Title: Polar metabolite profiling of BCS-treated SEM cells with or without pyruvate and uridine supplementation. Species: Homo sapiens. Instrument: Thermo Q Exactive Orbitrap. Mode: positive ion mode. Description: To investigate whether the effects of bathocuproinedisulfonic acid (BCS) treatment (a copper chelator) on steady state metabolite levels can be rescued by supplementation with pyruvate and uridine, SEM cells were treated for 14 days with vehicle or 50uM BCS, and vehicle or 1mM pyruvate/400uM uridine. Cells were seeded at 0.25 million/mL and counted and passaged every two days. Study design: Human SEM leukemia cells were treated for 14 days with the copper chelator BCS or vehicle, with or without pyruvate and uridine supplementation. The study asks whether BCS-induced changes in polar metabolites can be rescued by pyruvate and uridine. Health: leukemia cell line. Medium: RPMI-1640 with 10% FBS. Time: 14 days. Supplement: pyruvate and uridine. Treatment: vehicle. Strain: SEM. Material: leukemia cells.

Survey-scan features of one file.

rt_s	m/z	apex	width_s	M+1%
132	266.172	3.3e6	7	-
132	180.174	3.2e6	7	11
132	208.169	1.9e6	7	12
132	302.242	1.8e6	7	19
132	287.232	1.2e6	9	19
132	181.158	1.1e6	7	-
132	163.148	9.7e5	7	-
132	227.164	7.7e5	7	-
132	516.300	6.3e5	9	27
132	245.174	6.2e5	7	-
132	180.101	5.6e5	10	-
134	228.159	6.7e6	7	13
134	432.278	2.1e6	7	22
134	243.206	7.7e5	9	-
135	459.066	1.2e7	7	24
135	388.252	3.4e6	6	15
135	193.143	2.0e6	7	12
135	343.293	1.2e6	9	23
135	236.047	8.6e5	9	-
137	135.101	1.8e6	7	-
137	88.075	1.3e6	93	-
137	327.199	5.7e5	6	-
138	212.164	1.1e7	6	12
138	230.174	5.2e6	6	14
138	344.226	3.3e6	7	15
138	249.134	8.6e5	7	-
138	184.169	6.5e5	7	-
138	166.159	6.1e5	7	-
140	300.200	5.8e6	6	13
140	283.174	3.8e6	6	-
140	222.031	3.7e6	6	10
140	427.093	1.4e6	6	-
140	190.118	1.1e6	6	-
140	362.252	1.1e6	6	-
140	310.247	1.0e6	7	-
140	260.185	5.6e5	7	-
141	239.148	2.1e7	6	10
141	192.159	1.4e7	7	9
141	256.175	5.2e6	6	10
141	198.148	5.2e6	6	12
141	238.082	3.6e6	6	10
141	445.050	2.8e6	6	-
141	400.241	2.1e6	6	19
141	216.159	1.6e6	9	-
141	325.101	1.1e6	6	25
141	365.006	8.5e5	4	-
141	240.159	7.0e5	6	-
141	196.096	6.2e5	7	-
141	170.154	5.9e5	7	-
143	239.066	3.7e6	6	10
143	404.073	1.3e6	6	-
143	431.034	1.1e6	8	-
143	133.086	6.9e5	11	-
144	195.122	1.1e7	15	9
146	212.149	6.5e5	14	-
152	114.091	3.6e6	15	7
153	167.081	3.3e6	12	7
156	169.133	5.9e5	17	7
158	151.096	3.8e6	6	-
158	172.133	9.0e5	23	10
161	138.091	1.8e6	14	8
165	151.096	6.3e6	12	7
165	168.123	1.6e6	15	7
177	304.298	5.7e5	23	23
179	190.097	6.8e5	32	9
180	166.097	1.9e7	36	9
180	183.076	3.2e6	8	8
180	102.055	2.8e6	11	4
180	201.087	1.6e6	8	9
182	155.081	8.5e5	14	7
182	256.092	7.0e5	15	9
185	144.982	1.4e6	27	4
185	83.060	5.6e5	15	-
186	123.055	3.5e6	12	6
186	417.019	1.9e6	21	18
192	170.117	1.1e6	32	11
198	149.071	1.5e6	37	11
200	594.039	6.6e5	15	27
204	239.175	6.4e5	18	15
206	101.071	8.8e6	4	-
206	482.903	1.3e6	30	-
207	466.905	3.2e6	25	16
207	311.072	1.1e6	13	13
207	252.108	7.2e5	16	13
207	910.843	6.2e5	22	44
209	878.869	2.3e6	21	34
210	289.091	8.5e6	16	13
210	127.039	6.1e6	16	6
213	101.071	2.3e7	13	4
213	185.092	5.9e6	21	9
213	873.913	1.3e6	26	37
216	450.931	9.7e6	25	16
218	170.081	3.6e6	13	9
219	127.086	1.2e6	23	7
219	846.895	5.9e5	15	36
223	477.948	4.6e6	59	18
223	232.154	2.2e6	23	12
231	270.060	5.7e5	29	-
232	114.091	7.6e5	25	-
241	445.975	8.7e7	66	18
241	257.076	8.4e6	56	12
241	410.938	1.2e6	59	19
241	118.086	1.1e6	9	-
243	180.086	1.5e6	29	7
243	172.060	1.0e6	16	8
251	114.091	7.0e5	22	-
251	343.111	6.5e5	25	20
259	136.061	1.9e6	6	-
259	118.086	1.4e6	28	-
259	130.159	9.0e5	51	-
259	130.050	5.8e5	15	-
267	136.061	6.6e6	13	5
270	114.066	1.4e6	6	-
278	114.066	2.5e6	12	6
278	289.054	2.3e6	18	12
278	117.085	1.7e6	15	-
281	220.117	4.1e6	80	10
285	187.180	6.2e5	13	10
286	148.060	2.1e6	23	-
294	413.993	1.9e6	12	-
297	120.080	3.3e6	7	-
298	88.075	1.4e6	10	6
304	166.086	1.3e7	19	10
304	148.060	2.4e6	9	-
304	88.075	1.5e6	9	-
306	176.113	2.6e7	19	-
306	129.104	1.2e7	19	-
306	120.080	5.1e6	13	6
306	175.110	2.0e6	19	-
307	128.101	8.4e5	20	-
310	148.060	2.2e6	19	-
310	185.092	6.7e5	23	10
316	130.159	2.4e6	18	9
317	140.107	6.5e5	6	9
323	158.117	4.4e6	15	9
329	413.981	1.4e6	57	12
329	86.096	1.0e6	6	-
332	414.032	9.7e5	56	18
335	414.003	1.5e8	70	18
335	809.971	1.0e7	72	35
335	378.966	1.8e6	70	-
342	353.115	4.7e6	9	17
344	415.096	1.1e6	9	18
344	431.091	8.2e5	12	19
345	351.008	2.3e6	81	-
345	364.987	2.3e6	75	15
345	367.003	7.7e5	13	15
345	336.022	6.1e5	22	-
346	301.047	2.8e6	15	11
346	168.011	2.6e6	22	8
346	335.014	8.8e5	18	-
348	337.030	3.8e6	21	13
348	319.019	1.0e6	22	15
349	204.123	5.1e6	18	10
349	212.095	5.0e6	55	7
349	418.959	4.3e6	18	16
349	127.061	2.3e6	13	4
349	814.927	1.8e6	24	36
351	434.933	1.1e6	22	16
351	112.050	6.4e5	12	-
357	144.982	7.1e5	103	-
360	171.112	1.7e6	53	-
360	114.091	8.7e5	82	-
361	118.086	4.4e7	16	0
361	86.096	7.4e6	6	5
361	119.089	2.5e6	18	8
363	132.102	2.5e7	19	7
364	139.119	2.4e7	19	1
364	86.096	7.2e6	13	5
364	92.110	5.9e6	19	-
364	414.004	5.4e6	6	15
364	138.115	8.2e5	18	-
364	364.987	6.6e5	6	-
364	367.003	6.4e5	6	-
366	133.072	7.4e5	13	-
366	130.159	5.6e5	6	-
370	138.048	1.0e6	4	-
375	150.058	6.0e6	7	-
376	130.159	1.5e6	31	9
378	102.055	1.0e7	13	4
378	120.065	7.1e6	39	4
380	203.102	8.6e5	19	9
382	150.058	9.2e6	12	5
382	188.070	6.0e6	18	12
382	205.097	4.9e6	18	13
383	133.031	3.7e6	16	5
383	158.068	1.0e6	19	-
383	104.053	5.6e5	19	-
385	156.072	2.2e7	21	-
385	138.048	8.0e6	21	-
385	109.063	1.2e6	21	-
385	155.068	1.0e6	21	-
385	100.112	6.3e5	70	-
400	171.112	1.5e6	9	-
404	102.127	1.5e6	32	6
406	113.107	1.1e6	17	7
406	152.056	8.1e5	15	5
409	161.164	5.7e5	29	8
411	104.070	7.3e5	81	4
417	158.154	1.1e6	18	9
418	203.139	5.7e5	18	9
420	129.102	2.1e6	18	7
424	120.065	9.4e6	21	5
424	88.112	3.2e6	14	8
426	185.092	2.7e6	17	8
427	124.100	3.7e6	8	-
427	173.201	1.1e6	163	10
427	165.050	7.2e5	33	11
427	181.028	5.6e5	29	-
429	88.112	4.6e6	7	6
430	122.084	5.0e6	4	-
430	230.186	1.5e6	9	13
430	74.096	1.4e6	44	-
430	219.097	5.6e5	12	9
432	118.086	5.6e6	18	5
432	77.091	1.8e6	10	-
432	388.985	1.5e6	9	13
432	139.050	7.9e5	10	8
432	72.081	7.6e5	10	-
432	130.050	5.5e5	12	-
433	257.076	4.6e6	9	10
433	275.087	1.9e6	10	9
433	256.092	1.4e6	9	11
433	282.082	1.2e6	9	9
433	190.107	5.5e5	10	-
435	303.081	7.8e5	10	13
435	116.066	7.4e5	9	-
435	121.081	7.2e5	6	-
438	88.075	1.3e6	18	4
438	156.101	6.7e5	16	8
441	116.070	1.3e8	15	0
441	122.084	3.1e7	15	-
441	117.074	7.3e6	15	2
441	70.065	3.6e6	15	6
441	75.075	1.7e6	15	-
441	121.081	1.1e6	12	-
442	378.137	3.4e6	12	17
442	384.151	7.5e5	10	12
444	116.066	8.0e5	15	-
445	263.075	4.5e6	18	11
445	245.065	1.3e6	18	12
450	130.067	1.5e6	6	-
453	192.108	2.7e7	12	-
453	182.081	1.5e7	12	10
453	174.084	5.7e6	12	-
453	145.099	5.2e6	12	-
453	136.075	3.9e6	12	7
453	165.054	3.8e6	12	10
453	191.105	1.7e6	11	-
453	123.044	1.0e6	12	8
453	127.076	1.0e6	11	-
453	156.074	1.0e6	12	-
453	173.055	1.0e6	51	7
453	454.175	8.2e5	12	14
456	256.092	7.7e6	15	11
456	170.092	3.1e6	18	8
457	130.159	1.0e6	101	-
457	128.070	5.6e5	14	7
468	162.112	7.2e6	8	8
469	120.065	4.3e6	51	-
473	274.103	8.5e5	14	10
474	146.117	3.1e6	14	6
477	229.081	1.7e6	11	11
480	249.107	5.8e5	12	9
482	74.096	2.7e6	60	5
483	175.107	2.5e6	12	8
486	166.053	6.2e6	11	6
486	198.089	9.6e5	11	7
488	203.066	1.1e6	17	9
488	172.067	1.0e6	11	-
488	385.127	5.9e5	14	18
489	102.127	6.8e5	23	-
494	247.057	7.7e6	9	6
494	438.098	1.6e6	9	14
494	215.055	8.8e5	19	11
495	212.095	1.8e7	16	7
495	232.081	3.1e6	19	10
495	269.039	2.2e6	10	6
495	104.070	1.5e6	42	5
495	155.045	8.6e5	18	-
495	239.138	6.7e5	22	-
497	323.011	3.9e6	12	7
497	319.003	1.4e6	10	11
497	202.034	9.5e5	10	-
497	344.992	7.9e5	9	-
497	338.340	7.7e5	10	18
497	168.076	7.5e5	10	-
497	146.044	5.7e5	13	-
498	340.045	1.7e6	13	-
498	209.076	1.1e6	13	9
498	177.043	8.6e5	13	-
500	192.050	6.2e7	16	7
500	174.039	6.6e6	13	7
500	713.060	3.0e6	13	8
500	711.063	2.7e6	12	8
500	338.049	2.3e6	12	-
500	210.060	1.6e6	12	9
500	717.054	1.3e6	13	7
500	709.066	1.3e6	13	5
500	190.034	1.3e6	13	7
500	225.071	1.3e6	13	8
500	336.052	1.2e6	13	-
500	446.051	1.1e6	12	-
500	444.054	1.0e6	10	-
500	208.045	9.3e5	13	5
500	179.040	8.4e5	13	-
500	342.042	8.0e5	13	-
500	148.060	7.4e5	16	-
500	499.055	6.6e5	10	-
500	448.048	6.5e5	12	-
500	156.029	6.2e5	12	-
500	285.046	6.1e5	13	-
500	130.050	6.0e5	16	-
501	232.042	3.4e6	13	8
501	337.030	2.5e6	12	16
501	214.032	1.6e6	16	7
501	171.112	1.5e6	119	-
501	191.066	9.1e5	18	8
501	257.076	8.4e5	16	12
501	319.018	7.1e5	15	18
503	230.026	1.2e6	26	-
509	231.097	6.0e5	15	10
510	178.071	5.6e5	11	-
513	141.999	7.3e5	14	-
516	203.066	9.8e5	12	9
518	120.065	1.2e7	12	4
518	102.055	2.1e6	12	4
518	74.060	1.2e6	12	-
519	125.076	5.8e6	9	-
519	74.096	1.4e6	24	-
519	107.065	8.1e5	9	-
519	78.067	7.4e5	11	-
524	156.076	7.2e6	7	-
525	165.087	1.3e7	9	-
527	132.065	8.5e7	16	6
527	86.060	2.1e6	10	4
527	74.096	1.4e6	6	-
527	355.066	1.1e6	13	14
527	114.055	6.6e5	16	-
528	189.196	1.4e6	24	11
530	132.076	2.3e7	12	5
530	104.107	8.2e6	19	6
530	118.086	2.1e6	36	-
531	441.160	2.9e7	10	21
531	74.096	1.4e6	38	-
531	280.091	9.8e5	7	21
534	258.109	1.2e8	12	9
534	130.049	1.0e6	4	-
534	129.066	9.6e5	12	7
534	442.126	7.5e5	4	-
534	124.999	6.6e5	9	-
534	450.102	5.6e5	6	-
536	165.087	1.6e7	15	-
536	90.055	1.6e7	9	3
536	156.076	8.7e6	18	6
536	94.062	3.6e6	12	-
536	232.042	2.3e6	7	5
536	118.079	1.7e6	22	-
536	231.097	1.1e6	10	11
536	249.107	1.0e6	34	-
536	666.128	9.7e5	12	25
536	230.026	8.8e5	7	-
536	164.084	7.4e5	21	-
537	333.085	4.1e7	35	12
537	336.088	5.8e6	35	9
537	210.060	1.2e6	18	-
537	148.003	7.0e5	18	-
539	192.050	5.9e6	15	6
539	337.029	5.4e6	16	15
539	174.039	3.0e6	16	7
539	319.019	1.6e6	16	16
539	373.035	9.7e5	19	-
539	323.093	9.0e5	15	-
539	345.054	7.4e5	9	-
540	126.022	2.5e7	9	2
540	368.080	2.4e6	16	13
540	251.036	1.9e6	12	-
540	131.053	1.9e6	6	-
540	166.071	7.7e5	21	-
540	501.065	5.7e5	9	21
542	194.065	3.1e6	22	-
542	178.070	5.8e5	13	-
543	129.018	4.9e6	9	6
543	159.028	7.8e5	15	-
543	486.070	7.3e5	19	-
545	177.039	3.1e7	19	7
545	141.018	7.6e6	16	-
545	95.012	3.1e6	12	7
545	255.016	1.1e6	27	-
545	237.005	1.1e6	28	-
545	85.028	5.7e5	21	-
546	170.057	3.8e7	10	4
546	361.055	1.2e7	31	13
546	348.068	6.4e6	10	12
546	199.021	4.8e6	32	-
546	110.027	2.8e6	7	-
546	113.023	6.5e5	19	-
546	72.080	6.2e5	7	-
548	378.081	4.1e6	31	15
548	360.059	3.0e6	31	-
